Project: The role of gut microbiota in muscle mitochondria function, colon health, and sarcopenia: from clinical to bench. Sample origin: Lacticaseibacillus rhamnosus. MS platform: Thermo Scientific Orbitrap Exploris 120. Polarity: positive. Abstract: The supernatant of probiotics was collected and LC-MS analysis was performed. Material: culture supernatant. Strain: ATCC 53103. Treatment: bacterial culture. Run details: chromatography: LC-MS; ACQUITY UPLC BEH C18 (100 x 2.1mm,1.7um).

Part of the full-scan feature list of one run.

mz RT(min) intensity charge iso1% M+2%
213.1 3.20 5.8e5 - - -
351.2 3.20 5.5e5 1 16 -
303.2 3.20 5.4e5 - - -
294.2 3.21 7.8e6 - - -
245.2 3.21 2.0e6 - - -
184.1 3.21 1.8e6 1 22 -
200.1 3.21 1.4e6 - - -
464.2 3.21 1.4e6 1 27 24
173.1 3.21 1.2e6 - - -
502.2 3.21 7.6e5 - - -
189.1 3.21 6.1e5 - - -
100.1 3.21 5.8e5 - - -
563.3 3.22 2.9e6 1 29 12
127.0 3.22 2.3e6 - - -
230.1 3.22 2.0e6 - - -
328.1 3.22 1.2e6 - - -
430.2 3.22 1.0e6 - - -
468.2 3.22 9.5e5 - - -
601.2 3.22 9.4e5 1 30 -
751.4 3.22 9.4e5 1 42 -
603.3 3.22 9.1e5 1 36 7
428.2 3.22 8.1e5 1 17 -
422.2 3.22 8.0e5 1 24 -
766.3 3.22 5.7e5 1 38 -
305.1 3.23 5.6e6 - - -
343.1 3.23 5.0e6 1 12 6
525.3 3.23 1.9e6 1 31 -
691.3 3.23 1.7e6 1 34 -
578.3 3.23 1.5e6 1 26 11
337.2 3.23 8.8e5 - - -
248.1 3.23 8.5e5 1 11 -
653.4 3.23 8.5e5 1 33 -
341.1 3.23 6.7e5 - - -
511.3 3.23 5.5e5 - - -
167.1 3.24 5.7e5 - - -
104.1 3.24 4.8e5 - - -
306.0 3.25 2.1e6 1 9 -
300.1 3.25 1.9e6 - - -
256.1 3.25 1.8e6 - - -
616.2 3.25 1.6e6 1 26 13
131.1 3.25 1.3e6 - - -
277.1 3.25 7.8e5 - - -
346.1 3.26 2.7e6 1 11 -
435.2 3.26 9.9e5 1 21 -
624.3 3.26 6.6e5 - - -
452.2 3.26 6.3e5 - - -
482.2 3.26 6.2e5 - - -
444.2 3.26 6.2e5 - - -
491.2 3.28 2.8e6 1 26 10
758.4 3.28 2.6e6 1 41 12
257.2 3.28 2.2e6 - - -
796.4 3.28 2.1e6 1 43 15
677.3 3.28 1.6e6 1 39 -
639.3 3.28 7.3e5 - - -
286.1 3.28 6.5e5 - - -
529.2 3.28 6.0e5 - - -
608.3 3.30 7.5e6 1 29 -
468.2 3.30 3.5e6 1 20 18
209.1 3.30 3.1e6 1 12 -
169.3 3.30 2.8e6 - - -
430.2 3.30 2.2e6 - - -
630.2 3.30 2.2e6 1 26 13
84.1 3.30 1.9e6 - - -
224.1 3.30 1.6e6 - - -
438.2 3.30 1.4e6 - - -
130.1 3.30 1.3e6 - - -
592.3 3.30 1.2e6 1 34 -
450.2 3.30 1.1e6 - - -
531.3 3.30 1.1e6 - - -
569.2 3.30 1.1e6 - - -
726.4 3.30 1.1e6 1 30 -
646.3 3.30 1.0e6 1 31 -
764.3 3.30 1.0e6 - - -
381.2 3.30 9.5e5 - - -
400.2 3.30 9.5e5 - - -
748.3 3.30 8.8e5 - - -
102.1 3.30 8.2e5 - - -
488.2 3.30 8.0e5 - - -
321.2 3.30 7.7e5 - - -
274.1 3.30 7.4e5 - - -
206.1 3.30 7.3e5 - - -
636.3 3.30 7.3e5 - - -
242.1 3.30 7.2e5 - - -
247.1 3.30 6.8e5 - - -
326.2 3.30 6.6e5 - - -
549.2 3.30 6.4e5 - - -
237.1 3.30 5.9e5 - - -
168.3 3.30 5.8e5 - - -
715.4 3.30 5.7e5 - - -
265.1 3.30 5.3e5 - - -
598.3 3.30 5.1e5 - - -
181.1 3.30 4.9e5 - - -
431.1 3.31 1.3e6 1 15 -
393.2 3.31 1.1e6 1 15 -
117.1 3.31 4.9e5 - - -
440.2 3.33 4.8e6 1 23 -
267.1 3.33 4.6e6 1 10 -
556.3 3.33 4.4e6 1 25 -
620.3 3.33 4.1e6 1 33 20
582.3 3.33 2.9e6 1 31 -
329.2 3.33 2.9e6 1 16 -
383.1 3.33 2.8e6 1 18 8
258.1 3.33 2.5e6 - - -
509.2 3.33 2.3e6 1 28 -
305.1 3.33 2.0e6 - - -
717.3 3.33 1.8e6 1 42 -
575.3 3.33 1.4e6 1 56 -
679.3 3.33 1.3e6 1 31 -
182.1 3.33 1.3e6 - - -
345.2 3.33 1.1e6 - - -
195.1 3.33 1.1e6 - - -
478.2 3.33 1.0e6 1 17 -
239.1 3.33 1.0e6 - - -
198.1 3.33 8.2e5 - - -
340.2 3.33 7.1e5 - - -
471.3 3.33 6.6e5 - - -
144.1 3.33 6.5e5 - - -
157.1 3.33 6.3e5 - - -
528.3 3.33 6.3e5 - - -
211.1 3.33 6.2e5 - - -
707.3 3.33 6.1e5 1 46 -
673.3 3.33 5.5e5 - - -
241.1 3.33 5.2e5 - - -
690.3 3.33 5.2e5 - - -
276.1 3.34 5.0e6 - - -
216.1 3.34 3.3e6 - - -
397.2 3.34 2.9e6 1 17 -
359.2 3.34 2.6e6 1 36 -
1025.6 3.34 2.6e6 1 60 22
566.2 3.34 2.6e6 1 25 18
328.1 3.34 2.2e6 - - -
194.1 3.34 1.9e6 - - -
256.1 3.34 1.9e6 - - -
408.2 3.34 1.8e6 - - -
168.1 3.34 1.6e6 - - -
337.2 3.34 1.4e6 - - -
483.2 3.34 1.2e6 1 24 26
445.2 3.34 1.2e6 - - -
367.2 3.34 1.1e6 - - -
344.1 3.34 1.1e6 - - -
377.2 3.34 9.6e5 - - -
836.4 3.34 9.5e5 - - -
190.1 3.34 8.5e5 - - -
1063.5 3.34 8.2e5 1 56 -
301.2 3.34 8.0e5 - - -
260.2 3.34 7.3e5 - - -
562.3 3.34 6.4e5 - - -
310.1 3.34 6.4e5 - - -
614.2 3.34 5.9e5 - - -
644.3 3.34 5.5e5 1 23 -
552.2 3.34 5.4e5 - - -
355.2 3.34 5.3e5 - - -
262.1 3.35 6.7e6 1 13 -
711.9 3.35 2.5e6 1 18 -
143.1 3.35 2.1e6 - - -
272.1 3.35 2.1e6 - - -
730.9 3.35 1.4e6 - - -
730.4 3.35 1.4e6 1 45 -
174.1 3.35 1.2e6 - - -
318.1 3.35 9.0e5 - - -
584.3 3.35 8.9e5 - - -
291.2 3.35 8.0e5 - - -
166.1 3.35 7.9e5 - - -
749.4 3.35 7.0e5 1 44 -
213.1 3.35 6.1e5 - - -
765.4 3.35 5.7e5 - - -
402.2 3.35 5.5e5 1 24 -
766.9 3.37 5.2e6 1 33 -
147.1 3.37 4.9e6 1 8 -
767.4 3.37 3.7e6 - - -
711.4 3.37 3.4e6 1 34 -
588.3 3.37 3.3e6 1 31 -
196.1 3.37 2.7e6 - - -
346.2 3.37 1.6e6 - - -
739.4 3.37 9.1e5 1 37 -
775.9 3.37 8.4e5 - - -
417.2 3.37 7.8e5 - - -
558.3 3.37 7.1e5 1 22 -
501.3 3.37 6.9e5 - - -
278.1 3.37 4.9e5 - - -
843.4 3.38 4.9e6 1 46 -
189.1 3.38 4.4e6 - - -
722.4 3.38 3.7e6 - - -
789.4 3.38 3.4e6 - - -
722.9 3.38 3.2e6 - - -
777.9 3.38 2.5e6 1 49 -
778.4 3.38 2.3e6 - - -
253.1 3.38 2.1e6 - - -
302.1 3.38 1.3e6 - - -
244.1 3.38 1.2e6 - - -
797.4 3.38 1.1e6 - - -
175.1 3.38 9.4e5 - - -
1047.5 3.38 8.5e5 - - -
315.2 3.38 8.2e5 - - -
931.5 3.38 7.9e5 1 49 -
818.4 3.38 7.3e5 - - -
314.1 3.38 6.6e5 - - -
796.3 3.38 5.5e5 - - -
655.3 3.38 5.3e5 - - -
320.2 3.39 4.1e6 1 14 -
